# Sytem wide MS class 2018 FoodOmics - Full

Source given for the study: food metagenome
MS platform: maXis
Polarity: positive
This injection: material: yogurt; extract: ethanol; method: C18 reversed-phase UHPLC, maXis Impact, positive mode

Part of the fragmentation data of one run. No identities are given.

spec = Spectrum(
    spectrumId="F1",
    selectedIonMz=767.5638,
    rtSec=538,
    mzs=np.array([184.073, 185.078, 186.077, 365.101, 393.293, 395.277, 396.281, 397.287, 605.546, 764.608]),
    intensities=np.array([72, 10, 3, 3, 2, 100, 28, 3, 3, 3])
)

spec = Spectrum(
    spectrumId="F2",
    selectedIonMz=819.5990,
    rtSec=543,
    mzs=np.array([184.074, 421.293, 422.295, 423.298]),
    intensities=np.array([16, 100, 27, 4])
)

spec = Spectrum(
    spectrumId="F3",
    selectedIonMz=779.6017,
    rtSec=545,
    mzs=np.array([184.072, 185.078, 365.102, 381.298, 382.305, 421.293, 422.297, 423.298]),
    intensities=np.array([19, 3, 3, 13, 3, 100, 22, 3])
)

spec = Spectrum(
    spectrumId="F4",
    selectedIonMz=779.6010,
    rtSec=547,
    mzs=np.array([146.980, 184.074, 185.077, 186.076, 274.091, 381.301, 382.301, 421.294, 422.296, 423.298]),
    intensities=np.array([10, 38, 8, 5, 4, 11, 5, 100, 36, 4])
)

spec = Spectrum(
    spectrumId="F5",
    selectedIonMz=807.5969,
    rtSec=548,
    mzs=np.array([146.981, 184.073, 409.292, 410.296, 421.292, 422.298, 423.301, 627.534, 750.582, 751.522]),
    intensities=np.array([6, 24, 69, 19, 100, 27, 5, 4, 5, 5])
)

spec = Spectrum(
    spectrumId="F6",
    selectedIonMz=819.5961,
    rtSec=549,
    mzs=np.array([184.074, 185.080, 365.104, 421.292, 422.292, 423.270, 423.306, 631.560, 632.566, 633.590]),
    intensities=np.array([80, 10, 5, 100, 27, 6, 7, 9, 8, 5])
)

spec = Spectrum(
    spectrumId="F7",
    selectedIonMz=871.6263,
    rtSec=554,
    mzs=np.array([146.981, 184.070, 447.309, 448.313, 627.530, 751.514, 752.523, 810.606, 811.595]),
    intensities=np.array([9, 4, 100, 35, 4, 4, 5, 12, 4])
)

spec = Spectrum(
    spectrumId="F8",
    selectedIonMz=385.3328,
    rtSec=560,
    mzs=np.array([86.096, 125.000, 184.074, 236.237, 237.241, 250.254, 264.272, 354.375]),
    intensities=np.array([7, 23, 100, 51, 10, 21, 5, 4])
)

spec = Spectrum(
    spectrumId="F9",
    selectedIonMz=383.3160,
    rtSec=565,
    mzs=np.array([125.000, 184.074, 236.236, 237.239, 250.252]),
    intensities=np.array([23, 100, 23, 9, 5])
)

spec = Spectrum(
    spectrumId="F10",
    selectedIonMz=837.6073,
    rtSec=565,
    mzs=np.array([184.071, 264.268, 299.220, 349.229, 423.310, 424.314, 435.310, 437.288, 438.290, 439.291]),
    intensities=np.array([5, 8, 6, 4, 37, 8, 10, 100, 29, 7])
)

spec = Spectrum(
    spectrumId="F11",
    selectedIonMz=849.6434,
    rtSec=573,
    mzs=np.array([423.309, 424.310, 449.325, 450.328, 451.329, 661.620]),
    intensities=np.array([46, 13, 100, 30, 8, 5])
)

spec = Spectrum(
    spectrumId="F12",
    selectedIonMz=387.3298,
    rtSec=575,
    mzs=np.array([86.097, 125.001, 184.074, 185.075, 236.238, 237.237, 250.252, 264.267]),
    intensities=np.array([6, 20, 100, 6, 52, 9, 11, 3])
)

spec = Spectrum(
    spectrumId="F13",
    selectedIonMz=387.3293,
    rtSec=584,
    mzs=np.array([82.065, 86.097, 124.999, 184.073, 185.074, 236.237, 237.244, 250.254, 251.261, 354.375]),
    intensities=np.array([2, 5, 17, 100, 6, 47, 7, 11, 3, 4])
)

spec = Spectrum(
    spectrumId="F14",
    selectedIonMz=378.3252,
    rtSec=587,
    mzs=np.array([124.999, 184.073, 236.236, 237.242, 354.374]),
    intensities=np.array([19, 100, 41, 7, 6])
)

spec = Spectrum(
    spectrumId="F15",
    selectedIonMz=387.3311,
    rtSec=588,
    mzs=np.array([82.066, 86.097, 125.000, 184.073, 185.077, 236.237, 237.238, 250.254, 251.255, 354.374]),
    intensities=np.array([5, 4, 17, 100, 4, 58, 8, 17, 4, 5])
)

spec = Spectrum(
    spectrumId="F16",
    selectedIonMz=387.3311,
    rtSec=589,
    mzs=np.array([86.096, 104.107, 124.999, 184.073, 185.077, 236.237, 237.246, 250.255, 251.255, 354.373]),
    intensities=np.array([6, 4, 17, 100, 4, 51, 6, 6, 4, 3])
)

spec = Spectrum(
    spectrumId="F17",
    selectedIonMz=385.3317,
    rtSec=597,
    mzs=np.array([86.097, 96.080, 124.999, 184.073, 185.076, 236.238, 237.238, 250.252, 264.271, 354.367]),
    intensities=np.array([6, 3, 22, 100, 6, 57, 8, 16, 3, 3])
)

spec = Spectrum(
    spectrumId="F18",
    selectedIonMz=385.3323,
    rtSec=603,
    mzs=np.array([82.066, 86.097, 125.001, 184.073, 185.081, 236.238, 237.241, 250.252, 264.273, 354.375]),
    intensities=np.array([6, 6, 21, 100, 4, 84, 7, 20, 4, 6])
)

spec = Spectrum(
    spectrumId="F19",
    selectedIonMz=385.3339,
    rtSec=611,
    mzs=np.array([82.065, 86.099, 124.999, 184.073, 185.076, 236.239, 237.240, 250.253, 354.380]),
    intensities=np.array([7, 5, 29, 100, 10, 75, 13, 10, 5])
)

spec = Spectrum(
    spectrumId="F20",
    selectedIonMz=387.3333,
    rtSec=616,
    mzs=np.array([86.098, 107.084, 124.999, 184.074, 185.079, 236.236, 237.240, 250.250, 264.272, 354.373]),
    intensities=np.array([10, 4, 21, 100, 6, 58, 12, 5, 5, 7])
)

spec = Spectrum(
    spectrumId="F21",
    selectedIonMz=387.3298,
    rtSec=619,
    mzs=np.array([86.096, 124.999, 184.073, 185.076, 236.238, 237.238, 250.253]),
    intensities=np.array([7, 11, 100, 5, 49, 10, 8])
)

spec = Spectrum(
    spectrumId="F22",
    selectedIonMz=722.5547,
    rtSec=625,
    mzs=np.array([722.557]),
    intensities=np.array([100])
)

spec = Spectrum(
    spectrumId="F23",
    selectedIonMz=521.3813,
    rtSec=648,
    mzs=np.array([190.901, 243.159, 265.143, 271.191, 383.319, 411.350, 412.351, 433.330, 521.385]),
    intensities=np.array([5, 19, 11, 8, 7, 30, 9, 7, 100])
)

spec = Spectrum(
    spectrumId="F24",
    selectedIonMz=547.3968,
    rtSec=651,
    mzs=np.array([111.116, 243.159, 244.164, 265.143, 313.276, 409.330, 437.360, 438.378, 494.005, 547.399]),
    intensities=np.array([6, 21, 8, 11, 12, 8, 20, 7, 10, 100])
)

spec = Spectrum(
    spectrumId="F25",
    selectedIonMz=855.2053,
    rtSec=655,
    mzs=np.array([223.066, 299.061, 301.057, 355.071, 356.069, 357.070, 359.027, 371.101, 373.097, 855.209]),
    intensities=np.array([12, 14, 11, 39, 24, 13, 11, 11, 11, 100])
)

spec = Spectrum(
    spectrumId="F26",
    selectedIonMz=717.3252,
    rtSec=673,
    mzs=np.array([271.189, 299.223, 439.382, 461.362, 549.412, 550.417, 551.426]),
    intensities=np.array([4, 11, 12, 6, 100, 34, 5])
)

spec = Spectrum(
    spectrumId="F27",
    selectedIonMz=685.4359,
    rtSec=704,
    mzs=np.array([365.105, 685.435]),
    intensities=np.array([1, 100])
)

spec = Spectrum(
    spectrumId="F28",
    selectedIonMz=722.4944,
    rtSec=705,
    mzs=np.array([495.267, 551.326, 552.332, 577.445, 578.443, 607.394, 663.457, 664.456, 685.435, 686.436]),
    intensities=np.array([13, 23, 6, 19, 10, 16, 12, 7, 100, 34])
)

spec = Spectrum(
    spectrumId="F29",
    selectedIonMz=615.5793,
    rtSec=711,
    mzs=np.array([365.106, 615.580]),
    intensities=np.array([9, 100])
)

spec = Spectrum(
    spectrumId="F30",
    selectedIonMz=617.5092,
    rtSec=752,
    mzs=np.array([152.966, 393.974, 477.988, 540.012, 558.022, 615.586, 617.511]),
    intensities=np.array([11, 10, 18, 32, 13, 13, 100])
)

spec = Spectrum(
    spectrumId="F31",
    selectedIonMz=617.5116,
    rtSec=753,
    mzs=np.array([365.106, 477.989, 540.006, 558.017, 615.583, 617.511]),
    intensities=np.array([17, 18, 43, 26, 22, 100])
)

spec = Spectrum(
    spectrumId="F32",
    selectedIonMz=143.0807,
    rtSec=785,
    mzs=np.array([62.931, 84.045, 103.955, 121.966, 122.968, 131.962]),
    intensities=np.array([41, 6, 3, 100, 5, 33])
)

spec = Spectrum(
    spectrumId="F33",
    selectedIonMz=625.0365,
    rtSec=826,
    mzs=np.array([393.970, 475.993, 477.989, 540.006, 558.017, 622.029, 623.032]),
    intensities=np.array([2, 3, 4, 11, 4, 100, 18])
)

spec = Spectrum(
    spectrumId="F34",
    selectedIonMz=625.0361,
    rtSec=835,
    mzs=np.array([393.972, 455.987, 475.995, 477.989, 540.006, 558.016, 622.029, 623.032]),
    intensities=np.array([2, 2, 2, 4, 12, 4, 100, 18])
)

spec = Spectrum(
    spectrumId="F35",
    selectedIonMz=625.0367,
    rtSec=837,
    mzs=np.array([393.971, 455.988, 475.994, 477.989, 540.006, 558.015, 622.029, 623.032]),
    intensities=np.array([2, 2, 3, 4, 11, 4, 100, 18])
)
